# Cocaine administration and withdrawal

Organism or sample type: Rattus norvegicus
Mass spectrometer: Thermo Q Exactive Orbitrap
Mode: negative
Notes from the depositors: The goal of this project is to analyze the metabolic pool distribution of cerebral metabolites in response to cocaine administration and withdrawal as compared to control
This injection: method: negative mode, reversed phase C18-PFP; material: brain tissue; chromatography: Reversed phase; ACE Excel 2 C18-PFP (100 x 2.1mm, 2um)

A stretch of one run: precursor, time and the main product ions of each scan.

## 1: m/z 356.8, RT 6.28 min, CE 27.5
mass=295.0, height=100
mass=312.1, height=77
mass=312.8, height=40
mass=310.9, height=30
mass=334.1, height=8
mass=188.8, height=4
mass=206.8, height=3
mass=347.5, height=2
mass=339.2, height=2

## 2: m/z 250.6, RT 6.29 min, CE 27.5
mass=206.9, height=100
mass=206.2, height=50
mass=188.9, height=25
mass=179.0, height=12
mass=218.0, height=9
mass=233.1, height=8
mass=186.7, height=7
mass=234.2, height=7
mass=137.7, height=6
mass=235.1, height=6

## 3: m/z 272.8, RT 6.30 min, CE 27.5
mass=228.9, height=100

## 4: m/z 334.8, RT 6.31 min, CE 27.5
mass=294.9, height=100
mass=295.9, height=4

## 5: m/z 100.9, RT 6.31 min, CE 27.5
mass=101.0, height=100
mass=57.0, height=24
mass=83.0, height=1

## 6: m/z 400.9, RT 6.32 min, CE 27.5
mass=400.9, height=100
mass=295.0, height=78
mass=377.9, height=12
mass=382.9, height=6
mass=356.8, height=5
mass=387.0, height=5
mass=296.0, height=3
mass=188.9, height=2

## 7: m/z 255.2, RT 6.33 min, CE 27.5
mass=255.3, height=100
mass=237.0, height=95
mass=211.0, height=24
mass=232.9, height=10
mass=196.9, height=8
mass=222.9, height=8
mass=132.9, height=7
mass=238.3, height=7
mass=227.1, height=6
mass=241.1, height=4

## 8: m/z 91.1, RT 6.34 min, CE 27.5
mass=91.0, height=100
mass=89.1, height=6
mass=71.1, height=5
mass=59.0, height=4

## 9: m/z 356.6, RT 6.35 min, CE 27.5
mass=339.0, height=100
mass=312.7, height=71
mass=337.9, height=54
mass=333.8, height=53
mass=346.8, height=41
mass=343.3, height=38
mass=294.9, height=34
mass=356.9, height=29
mass=334.9, height=24
mass=347.9, height=19

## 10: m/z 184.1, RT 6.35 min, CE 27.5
mass=139.0, height=100
mass=89.0, height=34
mass=165.1, height=31
mass=167.0, height=18
mass=141.1, height=16
mass=155.0, height=10
mass=165.8, height=9
mass=109.0, height=9
mass=101.1, height=8
mass=153.9, height=8

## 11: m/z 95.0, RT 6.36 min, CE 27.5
mass=94.9, height=100
mass=65.1, height=1

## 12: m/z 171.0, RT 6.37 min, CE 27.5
mass=171.0, height=100
mass=127.0, height=30
mass=153.0, height=20
mass=152.1, height=8
mass=154.2, height=4
mass=124.9, height=4
mass=109.1, height=3
mass=106.2, height=3
mass=96.9, height=3
mass=142.9, height=2
